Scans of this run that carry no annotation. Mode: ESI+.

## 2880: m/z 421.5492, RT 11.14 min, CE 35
strong (>30%): 70.890 114.919 120.045 146.137 179.041 181.038 244.242 342.044

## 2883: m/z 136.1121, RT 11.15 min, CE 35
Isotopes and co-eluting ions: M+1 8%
strong (>30%): 136.112
weak (<5%): 121.089

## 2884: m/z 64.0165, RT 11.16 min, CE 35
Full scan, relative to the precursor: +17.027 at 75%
strong (>30%): 53.083 56.029 57.665 59.356 60.195

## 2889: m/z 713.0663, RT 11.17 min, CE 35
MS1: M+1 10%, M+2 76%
strong (>30%): 88.064 177.044 179.041 283.050 285.047 287.044 338.050 340.047
medium (5-30%): 71.038 336.053

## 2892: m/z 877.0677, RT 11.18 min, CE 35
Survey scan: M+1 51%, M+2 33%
strong (>30%): 177.043 179.040 181.038 285.047 287.044 338.050 340.047 342.043 393.051 448.051

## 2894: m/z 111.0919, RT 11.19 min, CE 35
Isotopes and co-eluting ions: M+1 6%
strong (>30%): 111.092
medium (5-30%): 70.066

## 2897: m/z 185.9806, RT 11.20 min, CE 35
strong (>30%): 121.985 139.996
medium (5-30%): 62.949 145.001 151.979 163.012 170.118
weak (<5%): 116.107 130.123 147.105

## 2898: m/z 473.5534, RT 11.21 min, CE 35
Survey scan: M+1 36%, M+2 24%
strong (>30%): 72.972 79.980 132.008 177.044 179.040 218.793 471.547

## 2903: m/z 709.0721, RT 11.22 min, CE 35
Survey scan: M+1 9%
strong (>30%): 88.064 177.043 283.050 285.047 336.053 338.050
medium (5-30%): 71.038 179.041 230.047 391.053

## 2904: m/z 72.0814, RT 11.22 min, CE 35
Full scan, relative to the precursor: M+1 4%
strong (>30%): 72.081
medium (5-30%): 55.055 57.058

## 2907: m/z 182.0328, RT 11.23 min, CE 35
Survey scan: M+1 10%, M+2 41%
strong (>30%): 117.991 136.001
medium (5-30%): 58.954 99.980 141.006 159.017
weak (<5%): 99.971 182.033

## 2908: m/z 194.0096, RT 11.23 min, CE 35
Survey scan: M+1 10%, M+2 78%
strong (>30%): 72.082 123.011 135.044
medium (5-30%): 51.030 103.018 116.102 138.066 147.080 149.059 183.215

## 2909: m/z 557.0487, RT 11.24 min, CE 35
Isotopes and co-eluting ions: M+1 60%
strong (>30%): 179.041 196.783 205.204 225.820 272.120 275.797 447.004 452.872 503.216 541.626

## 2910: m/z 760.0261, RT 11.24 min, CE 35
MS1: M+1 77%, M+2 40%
strong (>30%): 181.986 219.960 234.989 236.987 238.984 333.008 338.050 520.535
medium (5-30%): 179.041 226.942

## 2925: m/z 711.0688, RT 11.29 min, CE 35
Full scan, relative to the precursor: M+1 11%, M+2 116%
strong (>30%): 88.064 177.043 179.041 283.050 285.047 336.053 338.050
medium (5-30%): 71.038 287.044 340.047

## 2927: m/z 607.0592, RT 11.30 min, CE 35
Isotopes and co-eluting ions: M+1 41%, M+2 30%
strong (>30%): 88.064 177.043 179.041 285.047 287.044 338.050 340.047
medium (5-30%): 71.038 90.061 181.038

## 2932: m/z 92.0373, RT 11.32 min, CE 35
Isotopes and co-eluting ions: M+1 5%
strong (>30%): 52.019
medium (5-30%): 55.101 65.027 69.654 72.668 72.771 74.146

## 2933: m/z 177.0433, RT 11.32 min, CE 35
strong (>30%): 76.929 149.023
medium (5-30%): 86.974 101.127 110.146 131.090 153.937 153.976 154.012 170.089

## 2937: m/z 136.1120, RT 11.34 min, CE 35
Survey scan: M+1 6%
strong (>30%): 136.112
weak (<5%): 121.089

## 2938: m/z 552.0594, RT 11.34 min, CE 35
strong (>30%): 88.064 177.044 179.040 285.046 338.050 340.047
medium (5-30%): 71.038 221.067 283.049 336.052

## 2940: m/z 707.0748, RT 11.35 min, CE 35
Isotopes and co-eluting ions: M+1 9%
strong (>30%): 88.064 177.043 283.050 336.053
medium (5-30%): 71.038 230.046
weak (<5%): 124.040 180.066 291.346 378.065

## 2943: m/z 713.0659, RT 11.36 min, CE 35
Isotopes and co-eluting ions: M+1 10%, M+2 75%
strong (>30%): 88.064 177.044 179.041 283.050 285.047 287.044 338.050 340.047
medium (5-30%): 181.038 336.053

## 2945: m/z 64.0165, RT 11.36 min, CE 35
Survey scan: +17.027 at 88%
strong (>30%): 50.613 53.165 61.160

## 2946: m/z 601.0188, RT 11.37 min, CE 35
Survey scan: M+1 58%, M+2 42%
strong (>30%): 88.064 177.044 283.050 336.053
medium (5-30%): 62.066 124.877 178.112 226.944 322.987 436.196

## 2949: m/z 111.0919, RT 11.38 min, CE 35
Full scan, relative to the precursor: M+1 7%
strong (>30%): 111.092
medium (5-30%): 70.066

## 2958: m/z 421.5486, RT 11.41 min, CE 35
strong (>30%): 62.909 144.142 162.050 179.041 207.164 214.200 232.177 312.701 315.246 342.045

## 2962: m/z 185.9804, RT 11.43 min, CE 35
strong (>30%): 121.985 139.996
medium (5-30%): 62.949 137.071 145.001 163.012 170.117
weak (<5%): 116.107 124.112 138.999

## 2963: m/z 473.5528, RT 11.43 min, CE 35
strong (>30%): 67.092 72.888 86.889 95.929 125.913 129.987 136.166 177.043 179.040 247.734

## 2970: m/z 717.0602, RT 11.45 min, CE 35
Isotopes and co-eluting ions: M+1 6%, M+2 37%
strong (>30%): 88.064 177.044 179.041 181.038 285.047 287.044 289.041 340.047 342.044
medium (5-30%): 338.050

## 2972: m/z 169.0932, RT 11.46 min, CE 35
strong (>30%): 104.074 122.085 151.083 169.093
medium (5-30%): 74.932 124.006 133.968 151.979
weak (<5%): 75.076 89.042

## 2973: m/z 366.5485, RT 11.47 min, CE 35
strong (>30%): 80.990 91.000 115.085 179.041 235.822 241.777

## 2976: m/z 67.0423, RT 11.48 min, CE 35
strong (>30%): 55.472 62.228 62.511 64.707

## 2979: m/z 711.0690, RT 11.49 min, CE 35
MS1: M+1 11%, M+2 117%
strong (>30%): 88.064 177.043 179.041 283.050 285.047 336.053 338.050 340.047
medium (5-30%): 71.038 287.043

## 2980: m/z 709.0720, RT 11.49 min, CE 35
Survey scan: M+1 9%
strong (>30%): 88.064 177.043 179.040 283.050 285.047 336.053 338.050
medium (5-30%): 71.038 391.053
weak (<5%): 230.047

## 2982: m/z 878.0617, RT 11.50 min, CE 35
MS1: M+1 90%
strong (>30%): 177.044 179.041 181.037 285.047 287.044 338.050 340.047 342.044
medium (5-30%): 393.050 448.050

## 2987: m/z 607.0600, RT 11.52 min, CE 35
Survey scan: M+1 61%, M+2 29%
strong (>30%): 88.064 177.043 179.041 181.038 285.047 287.044 338.050 340.047
medium (5-30%): 71.038 90.061

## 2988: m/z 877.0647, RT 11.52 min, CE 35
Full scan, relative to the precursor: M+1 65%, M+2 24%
strong (>30%): 177.043 179.040 285.047 287.044 338.050 340.046 342.045 393.049 395.047 556.055

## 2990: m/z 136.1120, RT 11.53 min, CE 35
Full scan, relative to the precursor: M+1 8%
strong (>30%): 136.112
weak (<5%): 121.089

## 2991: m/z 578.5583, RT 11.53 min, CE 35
strong (>30%): 94.100 102.080 174.000 201.174 220.091 220.102 251.307 285.047 465.319 567.962

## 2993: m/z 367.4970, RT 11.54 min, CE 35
strong (>30%): 213.973
medium (5-30%): 59.024 61.934 69.934 69.991 73.030

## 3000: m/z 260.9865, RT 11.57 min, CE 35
strong (>30%): 104.107 214.956
medium (5-30%): 66.932 105.111 121.965 126.885 184.073 191.939 213.955 243.109

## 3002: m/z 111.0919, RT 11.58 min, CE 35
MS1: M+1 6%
strong (>30%): 111.092
medium (5-30%): 70.066

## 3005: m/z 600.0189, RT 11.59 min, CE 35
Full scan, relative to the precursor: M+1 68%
strong (>30%): 84.040 210.779 272.268 380.267 407.240

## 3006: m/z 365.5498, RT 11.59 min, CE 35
strong (>30%): 50.068 109.962 151.851 165.045 182.042 226.959 244.306

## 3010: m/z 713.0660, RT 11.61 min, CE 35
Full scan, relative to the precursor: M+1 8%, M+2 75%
strong (>30%): 88.064 177.043 179.041 283.050 285.047 287.044 338.050 340.047
medium (5-30%): 181.038 336.053

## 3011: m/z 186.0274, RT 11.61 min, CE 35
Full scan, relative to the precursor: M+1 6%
strong (>30%): 121.985 139.996
medium (5-30%): 62.949 145.001 163.011
weak (<5%): 74.932 103.975 120.988 170.118 186.028

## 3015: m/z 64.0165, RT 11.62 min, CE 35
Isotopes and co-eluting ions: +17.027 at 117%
strong (>30%): 51.197 64.019

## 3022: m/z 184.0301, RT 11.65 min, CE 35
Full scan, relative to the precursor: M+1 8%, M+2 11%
strong (>30%): 119.988 137.998
medium (5-30%): 60.951 101.978 143.004 156.008 161.014
weak (<5%): 136.996 179.024 184.030

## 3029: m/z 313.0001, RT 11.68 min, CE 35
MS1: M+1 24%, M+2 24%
strong (>30%): 91.055 134.999 153.010 158.015 176.026 181.031 199.042
medium (5-30%): 219.995 289.926 307.939

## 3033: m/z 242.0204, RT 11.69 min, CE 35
strong (>30%): 195.988 213.998 219.004 237.014
medium (5-30%): 172.973 177.978 194.987 212.998 213.978 218.967

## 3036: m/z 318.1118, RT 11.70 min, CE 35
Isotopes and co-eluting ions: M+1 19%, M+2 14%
strong (>30%): 248.044 290.090 295.096 313.106
medium (5-30%): 254.033 270.065 272.044 272.080 288.075 318.112

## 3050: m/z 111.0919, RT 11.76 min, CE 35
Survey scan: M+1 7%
strong (>30%): 111.092
medium (5-30%): 70.066

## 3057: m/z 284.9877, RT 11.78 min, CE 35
strong (>30%): 173.993 217.035
medium (5-30%): 66.888 81.956 86.889 104.107 150.976 196.958 239.996 282.702

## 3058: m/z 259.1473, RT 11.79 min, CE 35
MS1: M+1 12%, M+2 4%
strong (>30%): 212.976 235.992
medium (5-30%): 104.107 105.111 212.952 220.157 230.986 253.978
weak (<5%): 209.968 217.159

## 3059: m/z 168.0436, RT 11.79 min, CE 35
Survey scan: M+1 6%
strong (>30%): 102.022 120.033 145.009 145.028 163.020 163.038
medium (5-30%): 122.012 140.004 140.022 168.044

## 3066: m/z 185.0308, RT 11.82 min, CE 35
strong (>30%): 137.998 138.994 138.999 157.005 162.009 180.020
medium (5-30%): 119.988 120.988 155.007 156.008

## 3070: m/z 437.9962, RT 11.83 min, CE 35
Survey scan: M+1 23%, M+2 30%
strong (>30%): 219.128 251.981 274.960
medium (5-30%): 51.962 64.014 89.060 142.082 204.089 273.964 316.312

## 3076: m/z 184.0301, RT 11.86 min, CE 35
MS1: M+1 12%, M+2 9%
strong (>30%): 119.988 137.998
medium (5-30%): 136.996 143.004 155.007 156.008 161.014 179.024
weak (<5%): 60.951 184.030

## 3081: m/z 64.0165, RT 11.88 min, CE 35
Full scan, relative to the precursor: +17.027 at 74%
strong (>30%): 55.659 61.414 64.019

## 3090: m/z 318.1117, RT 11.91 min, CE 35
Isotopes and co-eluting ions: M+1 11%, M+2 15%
strong (>30%): 248.044 290.090 295.096 313.106
medium (5-30%): 254.033 270.065 272.044 272.080 288.075 318.112

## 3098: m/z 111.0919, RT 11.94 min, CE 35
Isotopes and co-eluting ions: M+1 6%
strong (>30%): 111.092
medium (5-30%): 70.066

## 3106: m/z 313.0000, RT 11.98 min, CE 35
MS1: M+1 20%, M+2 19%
strong (>30%): 91.055 149.024 153.009 158.015 176.025 181.031 199.042 220.885 289.940
medium (5-30%): 307.938

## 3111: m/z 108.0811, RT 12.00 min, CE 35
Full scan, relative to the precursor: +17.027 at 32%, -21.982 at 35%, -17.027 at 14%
strong (>30%): 108.081
weak (<5%): 70.066 82.881

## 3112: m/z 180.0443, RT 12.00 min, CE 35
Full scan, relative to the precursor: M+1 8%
strong (>30%): 134.999 153.009 158.015 176.025
medium (5-30%): 116.989
weak (<5%): 155.014

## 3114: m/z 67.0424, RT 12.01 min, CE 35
strong (>30%): 64.648 67.042

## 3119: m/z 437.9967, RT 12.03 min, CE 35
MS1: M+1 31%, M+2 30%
strong (>30%): 215.068 274.959
medium (5-30%): 67.009 109.953 208.937 215.081 239.149 314.711 351.299

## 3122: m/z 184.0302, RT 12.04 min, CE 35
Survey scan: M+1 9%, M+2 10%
strong (>30%): 119.988 137.998
medium (5-30%): 136.996 143.004 155.007 156.008 161.014 161.041 179.024
weak (<5%): 60.951

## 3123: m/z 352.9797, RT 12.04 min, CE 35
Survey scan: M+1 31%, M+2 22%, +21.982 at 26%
strong (>30%): 192.989 211.000 216.005 234.016 239.021
medium (5-30%): 59.887 218.755 245.820 323.369 326.888

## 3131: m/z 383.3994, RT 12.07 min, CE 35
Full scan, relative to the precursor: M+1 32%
strong (>30%): 214.256 266.957
medium (5-30%): 193.134 248.947 250.218 267.958 290.925 307.938 308.935 380.237

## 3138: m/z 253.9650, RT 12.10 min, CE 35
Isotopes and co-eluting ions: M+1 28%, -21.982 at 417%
strong (>30%): 212.938 230.949 248.947
medium (5-30%): 253.965
weak (<5%): 56.062 70.916 80.036 166.214 184.985 208.033

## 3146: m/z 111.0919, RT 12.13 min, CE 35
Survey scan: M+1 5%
strong (>30%): 111.092
medium (5-30%): 70.066

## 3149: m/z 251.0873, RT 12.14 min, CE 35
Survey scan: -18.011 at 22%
strong (>30%): 205.056 210.061 214.227 228.072
medium (5-30%): 59.050 95.050 161.066 187.045 241.987 251.088

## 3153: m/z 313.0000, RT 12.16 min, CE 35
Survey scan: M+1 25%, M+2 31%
strong (>30%): 91.055 149.024 153.010 158.015 176.026 181.031 199.042
medium (5-30%): 134.999 271.930 289.926

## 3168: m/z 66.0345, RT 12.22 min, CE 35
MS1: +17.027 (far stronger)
strong (>30%): 66.035
weak (<5%): 53.097 55.174 55.333 55.432 56.433 64.027

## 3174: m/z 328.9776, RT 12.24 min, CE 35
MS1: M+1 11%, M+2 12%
strong (>30%): 52.909 128.070 205.954 233.034 236.013 276.945 293.259 294.044 302.925

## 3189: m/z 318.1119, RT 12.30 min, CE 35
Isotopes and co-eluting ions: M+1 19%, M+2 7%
strong (>30%): 248.044 290.090 295.096 313.106
medium (5-30%): 230.033 254.033 270.064 272.044 272.079 318.112

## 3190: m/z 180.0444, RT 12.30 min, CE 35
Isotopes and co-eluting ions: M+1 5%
strong (>30%): 134.999 153.009 158.015 176.025
medium (5-30%): 116.989
weak (<5%): 155.014

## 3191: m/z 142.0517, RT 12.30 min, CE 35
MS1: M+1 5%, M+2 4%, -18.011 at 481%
strong (>30%): 136.996 137.002
medium (5-30%): 59.955 74.978 96.053 101.026 114.951 118.991 130.946 136.001

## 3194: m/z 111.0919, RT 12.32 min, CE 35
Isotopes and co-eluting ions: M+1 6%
strong (>30%): 111.092
medium (5-30%): 70.066

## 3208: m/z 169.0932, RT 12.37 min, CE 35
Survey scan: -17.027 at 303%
strong (>30%): 100.025 102.040 104.074 118.035 120.051 122.085 146.031 151.083 157.046
medium (5-30%): 164.021

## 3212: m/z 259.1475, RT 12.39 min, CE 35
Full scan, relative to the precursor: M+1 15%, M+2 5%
strong (>30%): 151.006 212.976 235.992
medium (5-30%): 63.027 96.964 100.906 177.974 209.968 217.158 230.986

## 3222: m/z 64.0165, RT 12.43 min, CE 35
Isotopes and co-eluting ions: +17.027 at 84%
strong (>30%): 51.469 54.949 55.509 57.409 64.019

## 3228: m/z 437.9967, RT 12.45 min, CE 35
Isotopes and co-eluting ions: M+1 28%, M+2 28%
strong (>30%): 274.960 363.013 415.006 415.054
medium (5-30%): 66.919 119.093 130.972 240.834 380.847 397.043

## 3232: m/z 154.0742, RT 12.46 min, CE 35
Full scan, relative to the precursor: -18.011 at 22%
strong (>30%): 89.055 107.066 136.064
medium (5-30%): 154.074
weak (<5%): 58.066 59.074 60.057 71.953

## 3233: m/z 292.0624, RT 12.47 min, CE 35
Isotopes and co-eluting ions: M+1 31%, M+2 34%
strong (>30%): 246.031 264.042 269.047 287.057
medium (5-30%): 200.026 202.041 228.021 269.014 292.063
weak (<5%): 251.036

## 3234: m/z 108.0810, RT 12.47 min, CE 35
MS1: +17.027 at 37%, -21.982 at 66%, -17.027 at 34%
strong (>30%): 108.081
weak (<5%): 87.972

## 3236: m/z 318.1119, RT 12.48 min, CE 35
strong (>30%): 248.044 290.090 295.096 313.106
medium (5-30%): 216.127 254.033 270.064 272.080 288.075 318.112

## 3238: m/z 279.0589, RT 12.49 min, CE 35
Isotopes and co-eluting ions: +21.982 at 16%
strong (>30%): 149.023 200.017 250.980
medium (5-30%): 182.006 232.970 238.033 252.931 256.043 268.991 273.996

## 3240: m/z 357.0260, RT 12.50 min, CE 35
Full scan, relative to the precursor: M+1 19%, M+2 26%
strong (>30%): 264.042 286.894 289.995 300.990 304.905
medium (5-30%): 130.035 220.000 226.950 311.057

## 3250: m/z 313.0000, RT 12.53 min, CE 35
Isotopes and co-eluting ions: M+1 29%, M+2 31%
strong (>30%): 91.055 158.015 176.026
medium (5-30%): 134.999 149.024 181.031 199.041 290.004 307.938 308.017

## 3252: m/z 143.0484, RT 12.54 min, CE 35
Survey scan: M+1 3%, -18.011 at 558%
strong (>30%): 119.988 137.998
medium (5-30%): 60.951 100.112 120.033
weak (<5%): 60.958 95.049 98.857 102.022

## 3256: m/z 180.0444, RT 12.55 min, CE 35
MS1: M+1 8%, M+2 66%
strong (>30%): 134.999 153.009 158.015 176.025
weak (<5%): 98.978 116.989 137.003

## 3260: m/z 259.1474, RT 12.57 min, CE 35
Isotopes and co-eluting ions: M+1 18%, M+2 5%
strong (>30%): 63.027 151.006 212.977 235.992
medium (5-30%): 53.931 88.936 209.968 212.963 217.159

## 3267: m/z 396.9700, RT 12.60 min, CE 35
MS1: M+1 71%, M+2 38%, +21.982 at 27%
strong (>30%): 192.989 211.000 216.005 218.119 218.132 234.015 342.996 379.390
medium (5-30%): 96.869

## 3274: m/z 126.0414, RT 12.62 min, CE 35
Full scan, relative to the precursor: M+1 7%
strong (>30%): 101.025 102.022 103.026 119.036 120.033 121.015 121.036
medium (5-30%): 63.089 85.051 103.020

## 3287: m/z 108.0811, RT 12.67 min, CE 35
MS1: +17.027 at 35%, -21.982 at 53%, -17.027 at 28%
strong (>30%): 108.081
weak (<5%): 93.880

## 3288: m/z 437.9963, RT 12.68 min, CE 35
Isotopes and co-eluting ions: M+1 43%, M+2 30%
strong (>30%): 89.060 127.002 239.148 255.120 274.960 344.883 363.011 415.006 415.053
medium (5-30%): 433.370

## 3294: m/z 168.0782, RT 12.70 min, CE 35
strong (>30%): 102.022 120.033 122.012 145.028 163.038 168.078
medium (5-30%): 140.004 140.023 145.009 163.020

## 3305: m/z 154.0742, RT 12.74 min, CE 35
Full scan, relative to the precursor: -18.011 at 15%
strong (>30%): 89.055 107.066 136.064
medium (5-30%): 58.066 59.074 154.074
weak (<5%): 59.075 60.057 71.953

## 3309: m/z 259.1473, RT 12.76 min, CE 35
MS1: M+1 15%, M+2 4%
strong (>30%): 212.976 235.992
medium (5-30%): 164.015 210.965 212.962 217.159 220.095 220.106 239.984 253.957

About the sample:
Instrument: Q Exactive
Setting: Puget Sound seawater, 8 m depth, summer
Method: HILIC positive mode DDA
Latitude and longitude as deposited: 48.15 N, 123.01 W
Dose: 90 nM
Treatment: 13C7,15N-labelled homarine
Material: marine particulate matter on filter
Time: 48 hours
Project: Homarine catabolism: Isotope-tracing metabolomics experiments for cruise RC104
